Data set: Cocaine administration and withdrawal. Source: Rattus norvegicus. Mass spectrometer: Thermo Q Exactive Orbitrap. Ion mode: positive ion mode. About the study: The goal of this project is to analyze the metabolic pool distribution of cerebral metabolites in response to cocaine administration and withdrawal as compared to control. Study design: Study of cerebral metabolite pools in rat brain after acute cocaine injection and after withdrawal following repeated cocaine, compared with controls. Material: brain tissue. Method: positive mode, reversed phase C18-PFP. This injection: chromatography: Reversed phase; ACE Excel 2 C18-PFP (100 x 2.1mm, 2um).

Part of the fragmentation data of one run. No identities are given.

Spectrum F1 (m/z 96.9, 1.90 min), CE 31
55.1/444; 67.1/134; 69.1/895; 79.2/999; 97.1/42

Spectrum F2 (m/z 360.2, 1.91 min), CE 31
124.1/41; 180.1/44; 198.1/999

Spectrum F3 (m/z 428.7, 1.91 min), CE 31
347.7/999

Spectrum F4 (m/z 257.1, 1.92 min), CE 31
123.2/112; 143.2/47; 164.8/37; 173.2/39; 193.3/487; 210.3/61; 223.7/999; 238.4/300; 240.1/52

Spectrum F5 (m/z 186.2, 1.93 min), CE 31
110.1/481; 111.0/53; 120.1/62; 123.2/189; 126.2/86; 138.2/63; 139.1/158; 140.1/113; 141.1/60; 143.1/93; 149.2/80; 150.6/45; 151.2/93; 153.1/41; 154.1/52; 155.2/44; 157.1/144; 158.2/74; 167.1/670; 168.2/458; 169.0/999; 170.1/359

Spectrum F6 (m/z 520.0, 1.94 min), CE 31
196.1/999; 358.0/268

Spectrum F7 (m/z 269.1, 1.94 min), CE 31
206.1/146; 223.1/297; 252.0/999

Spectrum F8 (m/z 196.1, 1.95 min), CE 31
89.2/116; 121.1/530; 133.2/104; 140.2/57; 151.2/32; 164.0/563; 168.1/999; 169.2/78; 177.1/54; 178.1/33; 181.1/131; 196.1/47

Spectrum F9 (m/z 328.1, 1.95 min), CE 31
310.2/999

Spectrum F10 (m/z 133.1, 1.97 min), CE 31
86.1/999; 87.2/78; 101.1/37; 114.2/41; 115.1/294

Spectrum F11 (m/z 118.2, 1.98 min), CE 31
72.1/999

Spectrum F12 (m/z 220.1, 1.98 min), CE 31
90.1/395; 116.1/42; 174.2/43; 184.1/255; 202.1/999

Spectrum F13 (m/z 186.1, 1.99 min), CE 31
104.1/80; 110.2/642; 111.1/76; 120.0/113; 123.1/214; 125.1/161; 126.1/142; 139.1/205; 140.1/240; 141.1/71; 142.1/91; 143.1/249; 149.0/68; 150.4/65; 151.1/121; 154.0/85; 157.0/289; 158.1/99; 167.1/953; 168.1/562; 169.0/999; 170.0/695

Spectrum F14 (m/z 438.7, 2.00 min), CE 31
152.2/288; 196.1/474; 223.2/457; 224.2/164; 276.0/306; 277.0/109; 337.0/110; 350.2/141; 376.1/235; 379.1/206; 382.6/119; 394.2/166; 406.0/137; 407.8/120; 409.4/113; 413.3/116; 414.0/157; 420.0/556; 421.1/999; 424.2/179; 429.6/241; 430.5/259

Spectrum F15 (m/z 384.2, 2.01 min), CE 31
252.2/999; 253.1/43

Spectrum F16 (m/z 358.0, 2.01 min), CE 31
196.1/999; 269.0/49; 340.1/68

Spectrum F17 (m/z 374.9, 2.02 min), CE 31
299.2/37; 340.1/696; 356.5/62; 357.3/220; 358.1/999

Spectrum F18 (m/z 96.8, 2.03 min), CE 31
55.2/218; 67.2/42; 69.2/845; 79.1/999; 97.1/58

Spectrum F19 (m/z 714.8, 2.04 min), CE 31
357.4/57; 358.2/999; 398.8/61; 468.2/54; 520.0/82; 534.4/84; 535.1/48; 551.3/71; 552.1/87; 553.2/159; 594.3/68; 632.9/78; 642.1/79; 643.2/52; 660.7/86; 683.5/69; 684.4/60; 695.2/104; 696.6/76; 697.4/81; 702.2/103; 706.4/53

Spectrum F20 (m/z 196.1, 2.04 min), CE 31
137.1/453; 154.1/999; 164.0/296; 179.2/64

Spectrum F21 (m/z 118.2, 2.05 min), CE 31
72.1/999

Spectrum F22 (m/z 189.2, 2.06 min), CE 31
132.1/190; 143.2/999; 171.0/590

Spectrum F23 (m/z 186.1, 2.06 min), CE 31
104.1/45; 110.1/596; 111.1/56; 120.1/52; 123.2/141; 125.1/531; 126.1/414; 127.2/54; 138.1/57; 139.2/189; 140.1/108; 143.1/121; 149.2/107; 151.2/95; 153.0/46; 154.0/45; 157.1/228; 158.1/76; 167.1/999; 168.2/432; 169.0/707; 170.1/292

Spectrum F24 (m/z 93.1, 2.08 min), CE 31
57.2/108; 75.0/999; 77.2/53

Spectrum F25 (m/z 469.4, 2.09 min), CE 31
156.1/47; 157.2/578; 158.2/47; 185.0/999; 186.1/100; 256.1/102; 257.2/40; 280.2/39; 419.0/98; 423.3/78; 442.4/45; 450.3/190; 451.4/244; 452.2/33; 454.1/97

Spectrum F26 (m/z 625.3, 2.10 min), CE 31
185.0/85; 256.1/106; 391.2/110; 419.1/170; 494.3/75; 503.5/999; 504.4/97; 532.2/111; 540.4/235; 557.9/74; 559.2/116; 563.6/857; 564.2/721; 572.0/307; 579.5/92; 601.0/93; 601.9/86; 604.5/108; 607.4/280; 608.0/172; 610.1/83; 613.6/90

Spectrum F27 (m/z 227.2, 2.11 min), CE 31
100.2/61; 209.1/999

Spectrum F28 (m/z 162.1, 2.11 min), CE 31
87.2/89; 102.1/187; 105.2/184; 106.1/88; 115.2/208; 116.2/310; 117.2/784; 118.1/288; 119.1/370; 120.2/103; 121.2/140; 129.1/212; 130.0/472; 131.4/132; 132.0/358; 133.1/215; 134.1/153; 135.2/177; 143.0/705; 144.1/967; 145.1/999; 162.1/717

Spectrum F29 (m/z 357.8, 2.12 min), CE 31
196.1/999; 243.2/92; 269.1/405; 270.3/100; 271.3/69; 287.0/112; 295.2/71; 297.2/133; 301.0/72; 311.2/180; 312.2/130; 313.1/166; 314.2/88; 320.8/82; 323.3/70; 325.0/96; 326.1/325; 335.2/69; 339.1/280; 340.2/402; 344.1/90; 348.2/91

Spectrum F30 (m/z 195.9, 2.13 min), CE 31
70.1/71; 137.1/412; 154.1/999; 163.9/909; 178.1/33; 179.1/91

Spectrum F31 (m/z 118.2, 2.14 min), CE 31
72.1/999

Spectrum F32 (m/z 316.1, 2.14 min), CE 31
270.1/999; 271.1/143

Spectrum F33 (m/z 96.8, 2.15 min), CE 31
55.1/268; 67.3/267; 68.6/199; 69.2/828; 79.1/999

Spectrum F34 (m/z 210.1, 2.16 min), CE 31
191.2/273; 192.1/999; 193.1/424

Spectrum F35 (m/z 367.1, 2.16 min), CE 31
229.2/124; 271.1/39; 331.1/111; 349.2/999

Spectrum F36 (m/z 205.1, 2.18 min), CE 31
188.1/999

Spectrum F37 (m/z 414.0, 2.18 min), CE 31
188.2/315; 191.1/45; 192.2/185; 193.1/78; 205.1/906; 210.1/999

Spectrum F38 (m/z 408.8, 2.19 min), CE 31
188.1/247; 205.1/999

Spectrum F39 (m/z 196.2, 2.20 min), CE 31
137.1/461; 154.0/999; 155.1/36; 179.1/63

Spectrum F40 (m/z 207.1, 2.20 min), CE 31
189.0/999; 190.1/105

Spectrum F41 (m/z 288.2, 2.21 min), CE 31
85.1/546; 86.1/32; 109.1/30; 126.9/461; 144.3/75; 145.0/420; 186.7/36; 227.2/31; 229.1/999; 230.2/89; 243.1/157

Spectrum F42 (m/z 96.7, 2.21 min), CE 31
55.3/126; 69.2/999; 79.1/536

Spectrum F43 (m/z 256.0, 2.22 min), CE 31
239.1/999

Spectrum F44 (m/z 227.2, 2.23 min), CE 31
100.2/62; 209.2/999; 210.2/34

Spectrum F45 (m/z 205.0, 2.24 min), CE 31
188.1/999

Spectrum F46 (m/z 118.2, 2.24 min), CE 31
72.1/999

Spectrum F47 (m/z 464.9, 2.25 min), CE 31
161.2/43; 189.0/85; 286.1/34; 317.3/33; 395.3/49; 396.1/58; 400.5/30; 409.4/58; 438.1/55; 444.2/999; 446.4/68; 452.9/307

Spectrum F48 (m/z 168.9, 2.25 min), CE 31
107.1/85; 109.1/50; 123.1/147; 137.0/308; 140.1/65; 141.1/476; 150.2/132; 151.1/999; 152.2/41

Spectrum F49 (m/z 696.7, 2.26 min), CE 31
317.2/155; 428.4/96; 446.3/141; 536.0/200; 537.1/119; 545.0/743; 572.2/141; 575.4/155; 602.6/379; 613.1/119; 621.9/214; 622.5/145; 631.0/598; 632.0/101; 640.1/383; 646.1/113; 669.9/154; 671.3/99; 674.5/387; 678.7/275; 679.5/108; 687.6/999

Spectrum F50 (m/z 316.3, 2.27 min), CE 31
102.1/999; 115.1/37; 123.2/217; 128.1/38; 184.1/57

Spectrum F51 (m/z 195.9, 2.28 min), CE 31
151.1/30; 154.2/35; 163.9/999; 177.1/39; 178.1/38

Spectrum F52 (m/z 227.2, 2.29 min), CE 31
100.1/63; 209.2/999; 210.3/31

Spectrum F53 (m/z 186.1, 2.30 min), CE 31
95.0/45; 110.1/580; 111.2/76; 120.1/54; 123.2/193; 125.1/49; 126.1/70; 138.2/43; 139.1/213; 140.1/146; 141.1/83; 143.2/73; 149.1/85; 151.2/154; 153.1/67; 154.0/67; 157.1/226; 158.2/80; 167.1/911; 168.2/579; 169.1/999; 170.1/279

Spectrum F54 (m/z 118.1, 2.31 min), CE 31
72.1/999

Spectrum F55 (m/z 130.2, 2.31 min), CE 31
57.1/200; 74.1/999; 75.1/42; 84.2/33; 130.2/437

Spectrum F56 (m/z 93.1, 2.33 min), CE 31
74.2/164; 75.2/999; 77.0/528

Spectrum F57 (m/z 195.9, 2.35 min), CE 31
153.1/78; 164.0/999; 177.1/34; 178.1/33; 179.1/59

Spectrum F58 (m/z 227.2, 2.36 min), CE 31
100.1/61; 209.2/999; 210.2/33

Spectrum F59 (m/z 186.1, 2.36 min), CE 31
110.0/560; 111.2/61; 120.1/48; 123.1/207; 125.1/66; 126.1/67; 129.1/53; 139.2/155; 140.2/95; 141.1/52; 142.2/56; 143.0/84; 149.1/107; 151.1/148; 153.2/57; 154.1/58; 157.1/269; 158.1/69; 167.0/999; 168.2/470; 169.0/985; 170.1/323

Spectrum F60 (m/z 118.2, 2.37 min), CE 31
72.1/999

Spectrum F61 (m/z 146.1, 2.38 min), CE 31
85.1/999; 86.1/160; 99.1/116; 100.1/51; 103.2/55; 118.1/35; 127.1/776; 128.1/202; 129.1/67

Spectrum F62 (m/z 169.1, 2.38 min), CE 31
107.2/92; 109.0/77; 123.1/159; 124.2/30; 137.1/250; 140.3/44; 141.2/363; 150.3/109; 151.1/999; 152.1/62

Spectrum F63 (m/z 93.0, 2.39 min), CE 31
57.0/158; 61.2/47; 75.0/999; 77.4/47
